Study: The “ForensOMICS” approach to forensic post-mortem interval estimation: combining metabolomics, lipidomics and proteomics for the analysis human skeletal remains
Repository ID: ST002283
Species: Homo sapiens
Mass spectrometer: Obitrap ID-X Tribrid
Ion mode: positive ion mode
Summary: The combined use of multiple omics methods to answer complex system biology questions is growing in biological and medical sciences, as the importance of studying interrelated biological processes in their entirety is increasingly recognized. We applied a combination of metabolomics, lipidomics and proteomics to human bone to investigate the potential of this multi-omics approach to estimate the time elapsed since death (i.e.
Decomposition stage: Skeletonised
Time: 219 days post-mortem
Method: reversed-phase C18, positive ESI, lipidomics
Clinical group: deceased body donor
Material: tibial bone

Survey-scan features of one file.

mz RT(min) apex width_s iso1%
813.575 1.04 1.6e6 13 -
422.386 1.04 1.4e6 13 19
510.438 1.04 1.2e6 8 -
466.412 1.04 1.2e6 9 -
835.588 1.04 1.1e6 10 -
552.353 1.52 1.1e6 5 55
665.421 1.55 1.3e6 6 74
687.434 1.55 1.3e6 6 72
731.460 1.55 1.2e6 6 77
753.473 1.55 1.1e6 7 75
643.408 1.56 1.4e6 5 59
709.447 1.56 1.3e6 6 62
621.395 1.56 1.1e6 6 29
650.398 1.59 1.1e6 6 69
628.384 1.60 1.1e6 5 55
696.439 1.61 1.3e6 5 32
652.413 1.62 1.6e6 5 30
476.308 1.65 3.8e6 4 21
520.334 1.65 3.5e6 3 22
432.282 1.65 3.5e6 4 21
564.361 1.65 2.8e6 4 25
388.256 1.65 2.2e6 5 16
608.387 1.65 2.2e6 4 31
557.350 1.73 1.4e6 6 54
579.363 1.73 1.4e6 6 62
601.376 1.73 1.3e6 5 52
513.324 1.76 1.5e6 7 61
535.336 1.76 1.4e6 7 62
491.311 1.76 1.3e6 8 65
920.560 1.76 1.2e6 6 53
876.533 1.78 1.5e6 6 -
832.507 1.79 2.1e6 9 48
653.407 1.79 1.2e6 9 64
469.297 1.79 1.1e6 8 84
788.481 1.81 2.3e6 9 44
744.455 1.81 2.3e6 8 46
700.429 1.81 2.1e6 8 46
631.394 1.81 1.2e6 9 -
587.869 1.82 1.2e6 7 13
609.381 1.84 1.8e6 9 63
587.368 1.85 1.7e6 8 28
565.856 1.85 1.3e6 8 41
543.342 1.87 2.1e6 8 62
656.402 1.87 1.6e6 9 36
980.596 1.88 2.3e6 7 61
521.329 1.88 2.1e6 7 66
565.355 1.88 1.9e6 9 27
1024.623 1.88 1.6e6 8 71
612.376 1.88 1.4e6 7 39
1068.649 1.88 1.1e6 7 72
499.316 1.89 1.9e6 7 47
892.544 1.91 4.7e6 6 45
936.570 1.91 3.0e6 7 58
639.400 1.91 1.1e6 6 84
848.517 1.92 4.9e6 5 51
595.373 1.95 1.4e6 7 79
696.446 1.95 1.3e6 6 51
617.386 1.95 1.3e6 6 68
804.500 1.96 7.8e6 10 -
760.465 1.96 5.5e6 5 46
716.439 1.96 4.2e6 6 41
573.360 1.96 1.7e6 5 63
741.504 1.96 1.2e6 5 37
1084.659 1.96 1.1e6 6 73
710.462 1.99 4.6e6 6 46
805.503 1.99 4.0e6 10 -
672.413 1.99 2.4e6 6 45
551.347 1.99 1.5e6 6 74
732.444 1.99 1.3e6 6 42
529.334 1.99 1.1e6 6 60
755.521 2.00 3.6e6 6 50
1040.633 2.00 1.4e6 6 64
996.606 2.03 2.2e6 5 63
628.386 2.03 1.7e6 5 41
952.580 2.04 3.1e6 5 53
908.554 2.04 2.9e6 5 59
806.511 2.04 1.6e6 10 -
784.535 2.08 7.0e6 6 51
829.593 2.08 3.0e6 6 47
736.535 2.08 2.5e6 6 45
864.527 2.08 2.2e6 6 62
781.593 2.08 1.1e6 6 57
820.501 2.09 2.0e6 5 49
750.550 2.11 8.4e6 6 45
795.608 2.11 3.2e6 6 55
772.533 2.11 1.1e6 7 42
776.475 2.12 1.4e6 6 50
732.449 2.16 1.3e6 5 40
614.485 2.22 3.9e6 8 36
448.292 2.22 1.3e6 5 30
672.528 2.23 2.0e6 6 37
918.518 2.26 3.7e6 7 47
895.551 2.26 1.3e6 6 51
878.525 2.27 3.1e6 7 49
941.594 2.27 2.2e6 7 49
730.570 2.30 2.0e6 6 42
788.611 2.32 2.2e6 6 49
485.291 2.33 1.4e6 5 -
530.349 2.36 6.9e6 5 35
508.190 2.37 2.0e6 4 40
843.585 2.37 1.5e6 6 77
568.402 2.37 1.2e6 5 63
800.061 2.42 2.0e6 6 52
821.572 2.42 1.5e6 7 88
904.695 2.42 1.3e6 7 58
380.334 2.43 1.1e6 5 28
755.533 2.45 4.9e6 6 84
777.546 2.45 3.7e6 6 92
799.559 2.45 3.0e6 6 -
524.376 2.45 1.1e6 7 -
733.520 2.50 4.0e6 8 93
768.491 2.50 3.4e6 6 47
711.507 2.51 4.5e6 7 80
689.494 2.55 5.1e6 7 79
668.484 2.55 2.0e6 8 -
645.468 2.59 8.1e6 6 67
667.481 2.59 6.6e6 7 73
513.422 2.59 1.2e6 7 -
554.177 2.62 1.1e6 5 -
782.507 2.63 2.0e7 4 47
623.454 2.63 7.7e6 6 69
601.441 2.63 6.9e6 6 65
582.209 2.63 3.2e6 4 51
792.064 2.63 1.7e6 6 -
561.500 2.63 1.4e6 17 41
371.103 2.63 1.4e6 5 27
1184.848 2.63 1.3e6 3 60
422.386 2.63 1.1e6 6 -
651.123 2.63 1.1e6 3 61
546.402 2.65 2.7e6 6 31
360.312 2.69 1.3e7 6 24
579.428 2.69 4.0e6 7 61
557.415 2.71 3.9e6 6 70
607.097 2.71 1.3e6 7 98
501.422 2.71 1.2e6 4 52
474.396 2.72 1.7e6 5 34
879.614 2.72 1.3e6 8 61
535.402 2.75 3.4e6 6 55
414.359 2.75 1.8e6 5 23
592.421 2.75 1.5e6 7 99
880.115 2.75 1.2e6 8 -
796.522 2.76 1.4e7 6 50
857.600 2.76 2.4e6 6 97
577.746 2.76 2.0e6 5 93
527.437 2.76 1.3e6 9 27
549.501 2.76 1.1e6 17 -
835.588 2.79 2.4e6 7 107
563.070 2.79 1.6e6 8 111
1008.742 2.79 1.1e6 5 69
858.603 2.79 1.1e6 5 -
467.438 2.79 1.0e6 6 35
513.389 2.80 2.3e6 7 70
491.376 2.82 1.6e6 7 -
548.395 2.84 1.6e6 7 87
791.562 2.85 6.3e6 5 88
813.575 2.85 4.5e6 7 93
920.690 2.85 2.1e6 4 48
964.716 2.85 1.9e6 6 54
491.878 2.85 1.0e6 7 -
533.719 2.86 1.6e6 8 95
519.044 2.86 1.1e6 6 98
769.549 2.87 7.0e6 7 91
447.349 2.87 1.2e6 6 23
747.536 2.93 9.5e6 7 85
810.538 2.93 8.7e6 5 48
876.663 2.93 1.9e6 3 47
725.523 2.94 1.0e7 8 79
727.027 2.97 1.2e6 7 -
703.510 2.98 1.4e7 6 74
832.638 2.98 1.6e6 7 47
628.196 2.99 2.1e6 5 57
681.496 3.01 1.5e7 7 75
656.228 3.01 2.6e6 5 63
519.490 3.01 2.5e6 5 38
705.014 3.01 1.7e6 6 -
788.611 3.01 1.6e6 6 53
1128.667 3.04 3.0e6 7 69
659.483 3.07 1.8e7 6 71
431.386 3.07 2.0e6 4 20
744.585 3.07 1.7e6 5 45
637.470 3.08 1.4e7 6 72
545.506 3.09 9.5e6 8 37
824.554 3.09 2.4e6 5 55
615.457 3.15 9.2e6 8 70
682.550 3.17 1.3e6 5 41
593.444 3.21 9.6e6 6 62
1124.826 3.21 2.2e6 3 81
1168.853 3.21 2.1e6 5 68
529.453 3.21 1.1e6 4 44
571.430 3.22 9.1e6 6 60
963.598 3.22 2.8e6 4 58
708.565 3.22 1.5e6 7 52
1008.655 3.22 1.2e6 7 78
533.506 3.27 6.0e6 5 39
1080.800 3.27 1.7e6 7 60
549.417 3.28 5.2e6 6 62
651.507 3.29 1.6e6 5 45
696.565 3.30 3.7e6 6 44
527.404 3.35 4.4e6 6 55
1036.774 3.35 2.0e6 5 57
559.521 3.36 2.5e6 7 39
694.550 3.39 1.4e6 8 41
505.392 3.40 3.2e6 7 68
677.523 3.40 1.8e6 8 47
722.581 3.41 4.1e6 7 46
992.748 3.41 2.4e6 5 55
948.721 3.46 3.2e6 6 45
710.581 3.46 2.7e6 6 48
483.378 3.46 1.9e6 7 59
665.523 3.46 1.2e6 6 47
702.215 3.52 1.7e6 6 66
708.565 3.52 1.3e6 7 55
736.597 3.53 3.3e6 8 47
904.695 3.53 2.2e6 7 55
691.539 3.53 1.6e6 6 41
860.669 3.58 2.2e6 7 53
446.365 3.59 1.6e6 15 34
816.643 3.68 3.0e6 5 43
710.581 3.68 1.3e6 5 49
378.360 3.68 1.1e6 6 17
772.616 3.73 1.9e6 6 38
934.642 3.73 1.3e6 8 62
962.674 3.74 1.6e6 7 66
1013.631 3.79 1.2e6 6 71
991.649 3.79 1.2e6 6 70
371.317 3.81 1.5e6 5 21
416.375 3.81 1.1e6 6 36
728.590 3.82 1.4e6 7 40
592.462 3.87 4.7e6 6 32
710.581 3.90 6.9e6 5 49
665.523 3.90 3.9e6 5 41
682.549 3.90 2.0e6 5 -
1039.640 3.90 1.2e6 10 62
510.372 3.90 1.1e6 7 35
1027.647 3.91 1.4e6 6 -
684.563 3.91 1.2e6 6 43
1036.687 3.95 5.1e6 5 64
991.629 3.95 4.1e6 5 54
1013.611 3.95 3.9e6 5 65
736.597 3.95 1.6e6 7 40
636.489 3.95 1.1e6 6 -
561.537 3.98 3.4e6 6 39
1062.703 3.99 1.4e6 6 -
1017.646 3.99 1.1e6 6 65
534.373 4.00 2.5e6 6 -
489.315 4.02 1.1e6 6 34
724.597 4.08 2.8e7 6 46
679.539 4.08 1.1e7 6 42
696.566 4.08 7.3e6 6 43
701.521 4.08 2.0e6 6 -
750.612 4.12 5.8e6 6 44
722.581 4.12 2.2e6 7 42
576.467 4.12 1.6e6 6 33
705.555 4.12 1.5e6 7 48
504.362 4.12 1.1e6 5 28
991.629 4.23 1.8e6 4 61
777.546 4.23 1.4e6 5 77
466.412 4.23 1.1e6 5 26
738.612 4.24 2.1e7 5 -
620.494 4.24 5.1e6 6 38
776.234 4.24 1.9e6 6 79
813.575 4.24 1.6e6 6 47
804.265 4.24 1.6e6 4 -
805.266 4.24 1.5e6 5 60
790.591 4.24 1.4e6 6 -
715.537 4.24 1.3e6 5 -
836.089 4.24 1.2e6 4 25
1036.686 4.24 1.2e6 4 69
770.552 4.24 1.2e6 5 -
540.449 4.24 1.1e6 6 24
496.423 4.24 1.1e6 6 33
739.615 4.27 1.0e7 5 23
693.554 4.27 7.6e6 5 44
710.581 4.27 5.7e6 5 41
766.638 4.27 1.3e6 10 -
764.628 4.34 8.6e6 7 50
736.597 4.34 3.2e6 7 51
719.570 4.34 2.9e6 6 47
622.542 4.37 1.7e6 6 41
1041.663 4.77 1.4e6 5 70
548.505 4.80 1.6e6 8 38
764.628 4.88 1.2e6 8 48
733.586 5.16 1.3e6 6 46
778.643 5.17 4.8e6 4 49
750.612 5.17 2.0e6 6 38
752.627 5.17 1.7e6 6 44
1005.735 5.24 1.0e6 6 57
850.253 5.25 1.3e6 5 78
675.545 5.25 1.1e6 6 55
792.659 5.38 6.6e6 6 51
766.642 5.38 3.2e6 5 45
747.602 5.42 1.4e6 7 56
764.628 5.43 2.3e6 9 51
429.375 5.52 1.6e6 5 33
469.366 5.52 1.1e6 5 32
431.354 5.57 3.7e7 6 31
476.412 5.57 8.5e6 6 34
453.336 5.57 1.4e6 5 32
393.317 5.68 4.5e6 6 32
777.546 5.73 1.5e6 6 -
834.617 5.73 1.2e6 9 -
510.438 5.73 1.2e6 8 -
857.601 5.73 1.2e6 9 104
1168.853 5.73 1.1e6 2 67
992.748 5.73 1.1e6 3 -
662.478 5.78 1.3e6 7 38
689.561 5.87 1.2e6 7 -
769.549 5.92 4.1e6 21 -
711.507 5.92 2.8e6 84 86
667.983 5.92 2.1e6 31 -
755.533 5.92 2.0e6 21 -
535.402 5.92 1.5e6 147 -
422.386 5.92 1.3e6 12 26
466.412 5.92 1.1e6 11 30
538.521 5.99 1.1e6 5 -
719.572 6.04 1.3e6 6 48
792.659 6.04 1.1e6 6 53
924.271 6.19 1.4e6 6 -
925.272 6.19 1.3e6 5 80
952.303 6.19 1.1e6 5 76
546.490 6.24 1.6e6 7 36
588.511 6.27 7.6e6 6 44
806.675 6.28 6.2e6 8 49
778.644 6.28 2.3e6 9 50
761.617 6.28 1.5e6 8 -
447.385 6.33 2.4e6 6 35
728.569 6.33 1.7e6 5 48
505.392 6.33 1.3e6 134 -
557.917 6.33 1.1e6 41 43
780.657 6.33 1.0e6 7 51
637.470 6.34 5.0e6 124 77
726.025 6.34 4.1e6 120 -
527.404 6.34 2.0e6 125 23
704.011 6.35 4.0e6 69 -
615.959 6.35 3.2e6 132 -
770.051 6.35 3.0e6 48 47
813.575 6.35 2.1e6 54 52
756.035 6.35 1.5e6 43 -
896.632 6.36 1.5e6 7 -
655.528 6.36 1.1e6 6 47
722.595 6.41 1.3e6 5 40
703.577 6.42 2.3e7 6 43
623.956 6.48 1.8e6 188 -
593.945 6.48 2.5e6 69 -
748.539 6.48 1.7e6 57 18
638.473 6.48 1.6e6 48 11
820.691 6.50 1.7e7 4 52
792.659 6.50 6.3e6 6 52
775.633 6.50 3.9e6 6 46
645.468 6.50 3.0e6 150 -
579.428 6.50 2.2e6 147 -
496.423 6.50 1.9e6 19 -
790.591 6.50 1.8e6 37 -
734.022 6.50 1.8e6 97 -
732.551 6.50 1.8e6 11 34
799.559 6.50 1.3e6 27 58
792.569 6.50 1.2e6 10 -
797.615 6.50 1.2e6 4 57
724.509 6.53 1.7e6 6 -
758.571 6.53 1.5e6 8 53
1194.820 6.59 1.3e7 5 81
778.048 6.59 1.4e6 19 48
992.748 6.59 1.3e6 18 -
904.695 6.59 1.2e6 29 -
1124.827 6.59 1.1e6 18 -
1168.853 6.59 1.1e6 4 61
594.447 6.66 1.1e6 35 -
615.457 6.68 4.7e6 139 31
748.038 6.68 3.4e6 102 -
726.526 6.68 1.8e6 78 -
835.588 6.68 1.6e6 27 -
549.919 6.68 1.5e6 75 -
566.479 6.68 1.1e6 4 46
549.418 6.74 2.6e6 125 -
557.415 6.74 1.8e6 147 -
510.490 6.77 1.1e6 6 40
690.507 6.78 2.0e6 6 39
705.593 6.82 2.4e6 6 39
631.498 6.85 1.2e6 6 43
716.523 6.86 1.6e6 7 54
910.648 6.87 1.6e6 6 57
707.572 6.89 1.9e6 5 39
625.553 6.89 1.7e6 6 48
717.593 6.94 1.7e6 5 39
536.167 6.94 1.6e6 6 51
527.906 6.94 1.3e6 129 -
513.389 6.94 1.2e6 65 14
429.374 6.95 2.7e6 4 31
546.432 6.95 1.5e6 5 40
710.595 6.98 3.7e6 6 45
999.292 7.02 1.1e6 5 84
736.611 7.03 1.5e6 6 47
1036.774 7.09 1.2e6 5 -
658.600 7.15 3.3e6 5 42
429.374 7.17 2.1e6 5 39
546.432 7.17 1.8e6 5 48
568.495 7.19 1.8e6 5 42
662.502 7.26 2.6e6 7 42
724.611 7.28 2.2e6 7 51
524.505 7.28 1.4e6 5 37
